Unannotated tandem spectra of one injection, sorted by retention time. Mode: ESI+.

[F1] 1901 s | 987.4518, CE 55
(71.9237 | 840),
(72.0844 | 676),
(94.9357 | 760),
(122.9401 | 766),
(200.8476 | 970),
(382.6998 | 799),
(689.2154 | 999),
(881.4155 | 980)

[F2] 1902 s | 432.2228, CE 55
(51.9204 | 890),
(113.8998 | 999),
(143.8551 | 838),
(169.0786 | 965)

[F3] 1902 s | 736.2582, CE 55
(85.9727 | 703),
(100.9994 | 804),
(291.7287 | 854),
(433.3173 | 999)

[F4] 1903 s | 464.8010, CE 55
(51.9137 | 721),
(56.6597 | 732),
(58.0319 | 920),
(59.3705 | 665),
(74.6758 | 820),
(101.2450 | 924),
(104.5076 | 945),
(237.3965 | 999)

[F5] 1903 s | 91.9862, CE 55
(54.5189 | 750),
(60.1386 | 648),
(64.2551 | 722),
(67.0089 | 879),
(80.0579 | 733),
(83.2416 | 999)

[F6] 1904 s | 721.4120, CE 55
(65.0657 | 652),
(115.9327 | 761),
(374.6937 | 999),
(420.9874 | 889),
(445.4517 | 851)

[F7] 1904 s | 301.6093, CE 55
(66.5559 | 813),
(75.3977 | 855),
(80.8876 | 904),
(84.7185 | 797),
(103.4625 | 979),
(130.7894 | 890),
(139.8945 | 988),
(238.3185 | 999),
(255.6187 | 932)

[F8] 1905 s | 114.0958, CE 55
(71.9898 | 772),
(109.5673 | 999)

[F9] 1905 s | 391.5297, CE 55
(53.0307 | 756),
(57.1245 | 694),
(82.0550 | 838),
(168.8461 | 832),
(303.4157 | 999)

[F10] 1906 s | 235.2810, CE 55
(58.9055 | 813),
(64.4843 | 859),
(64.8162 | 794),
(65.9398 | 770),
(66.7246 | 810),
(69.9786 | 903),
(70.2448 | 890),
(93.7328 | 818),
(133.5685 | 902),
(175.2932 | 999),
(176.4633 | 937)

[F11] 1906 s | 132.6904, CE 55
(54.9387 | 665),
(59.7131 | 826),
(60.3637 | 827),
(67.6107 | 999)

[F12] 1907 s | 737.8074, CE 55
(66.0123 | 652),
(88.9321 | 759),
(225.8655 | 833),
(288.3520 | 880),
(296.6838 | 820),
(341.0023 | 862),
(402.3297 | 818),
(543.4339 | 795),
(587.2078 | 999),
(649.5529 | 794),
(702.2703 | 862)

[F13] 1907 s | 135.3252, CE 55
(61.0439 | 907),
(90.2277 | 999)

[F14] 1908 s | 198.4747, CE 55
(52.0939 | 799),
(60.2644 | 907),
(67.3508 | 944),
(83.1448 | 881),
(115.6469 | 965),
(129.7278 | 946),
(181.0856 | 999)

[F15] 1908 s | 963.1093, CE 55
(293.9481 | 859),
(304.8042 | 890),
(404.3479 | 887),
(566.4813 | 999)

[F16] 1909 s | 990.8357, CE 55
(106.6678 | 901),
(125.7349 | 920),
(156.2746 | 999),
(296.0586 | 939),
(583.0515 | 919)

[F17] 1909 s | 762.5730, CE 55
(54.9834 | 755),
(63.0158 | 732),
(68.0686 | 800),
(231.1436 | 942),
(506.9624 | 999)

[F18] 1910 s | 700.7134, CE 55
(59.3744 | 599),
(66.3855 | 670),
(80.8103 | 719),
(83.0150 | 999),
(320.5131 | 800),
(364.6790 | 755)

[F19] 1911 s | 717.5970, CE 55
(58.9857 | 658),
(99.1050 | 860),
(412.8900 | 917),
(424.5159 | 999),
(572.6154 | 816)

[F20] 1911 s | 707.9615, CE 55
(129.1040 | 654),
(154.9897 | 753),
(494.1125 | 757),
(513.1138 | 710),
(559.9863 | 703),
(688.3188 | 999)

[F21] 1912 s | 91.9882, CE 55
(59.2082 | 807),
(59.4639 | 759),
(72.0715 | 936),
(88.1636 | 999)

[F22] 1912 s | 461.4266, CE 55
(52.5605 | 813),
(91.3417 | 803),
(101.8102 | 792),
(128.3464 | 999),
(152.1547 | 741),
(369.7643 | 870),
(451.7059 | 995)

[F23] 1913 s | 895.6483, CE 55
(71.0322 | 823),
(97.9907 | 892),
(116.1099 | 891),
(178.8259 | 838),
(217.9562 | 810),
(257.8235 | 896),
(398.8746 | 890),
(452.4608 | 895),
(501.0036 | 921),
(532.1958 | 880),
(755.4413 | 976),
(893.9365 | 999)

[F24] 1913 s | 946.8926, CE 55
(66.5347 | 830),
(73.6925 | 861),
(85.2864 | 741),
(132.4903 | 834),
(157.4225 | 999),
(214.7234 | 818)

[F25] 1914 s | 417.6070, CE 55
(62.3983 | 729),
(65.2714 | 972),
(72.3497 | 764),
(76.7244 | 836),
(77.1693 | 806),
(78.4829 | 753),
(81.9376 | 776),
(83.3046 | 799),
(84.3612 | 767),
(92.4289 | 769),
(143.3612 | 810),
(157.6681 | 999),
(199.2873 | 929),
(275.0672 | 937)

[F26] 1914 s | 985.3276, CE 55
(181.8695 | 693),
(273.8951 | 740),
(299.1702 | 741),
(344.1292 | 706),
(435.8219 | 863),
(737.5602 | 999)

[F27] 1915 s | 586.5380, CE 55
(53.0568 | 584),
(60.0923 | 620),
(74.1072 | 634),
(244.1088 | 999)

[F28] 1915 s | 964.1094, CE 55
(66.9715 | 605),
(73.0352 | 605),
(110.1510 | 614),
(123.8579 | 690),
(176.9578 | 864),
(268.3004 | 778),
(300.9051 | 646),
(345.9790 | 732),
(416.0553 | 999),
(572.3530 | 737)

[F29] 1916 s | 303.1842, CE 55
(52.7500 | 810),
(59.1762 | 856),
(67.4014 | 864),
(227.3730 | 966),
(251.4269 | 999)

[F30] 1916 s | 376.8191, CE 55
(74.5957 | 820),
(157.1223 | 791),
(159.0190 | 799),
(174.3262 | 733),
(303.6706 | 999)

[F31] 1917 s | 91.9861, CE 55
(50.4734 | 820),
(54.2215 | 763),
(58.3685 | 715),
(73.1174 | 999),
(89.9166 | 880)

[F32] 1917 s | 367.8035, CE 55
(55.9440 | 721),
(74.5381 | 704),
(77.8792 | 821),
(83.0435 | 718),
(99.6527 | 827),
(106.5365 | 834),
(120.4285 | 763),
(228.3560 | 999)

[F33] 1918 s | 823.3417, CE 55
(67.0716 | 781),
(111.9884 | 860),
(124.9957 | 852),
(142.8876 | 807),
(179.8139 | 849),
(454.2906 | 999)

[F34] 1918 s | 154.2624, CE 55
(59.9308 | 761),
(66.4604 | 746),
(104.6003 | 839),
(105.7292 | 975),
(108.2216 | 910),
(145.4408 | 836),
(147.9354 | 999)

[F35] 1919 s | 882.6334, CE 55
(89.1072 | 776),
(92.9274 | 759),
(359.2185 | 960),
(380.8637 | 999),
(684.7740 | 926),
(686.3154 | 969),
(717.8324 | 904)

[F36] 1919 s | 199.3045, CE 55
(63.0646 | 761),
(88.8813 | 771),
(101.1041 | 830),
(181.9326 | 999)

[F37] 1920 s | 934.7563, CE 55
(70.0159 | 909),
(71.0945 | 756),
(75.0420 | 816),
(161.9726 | 999),
(327.1299 | 858),
(509.8908 | 994)

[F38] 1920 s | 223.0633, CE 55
(75.8067 | 701),
(165.6722 | 999),
(216.1806 | 920)

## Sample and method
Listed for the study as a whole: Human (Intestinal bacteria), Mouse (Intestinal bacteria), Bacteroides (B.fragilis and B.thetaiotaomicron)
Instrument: Thermo Q-Exactive HF
Material: culture medium supernatant
Method: Fmoc-derivatization-LC-HRMS
Treatment: 13C-labelled inulin tracer
Time: 24 h
Data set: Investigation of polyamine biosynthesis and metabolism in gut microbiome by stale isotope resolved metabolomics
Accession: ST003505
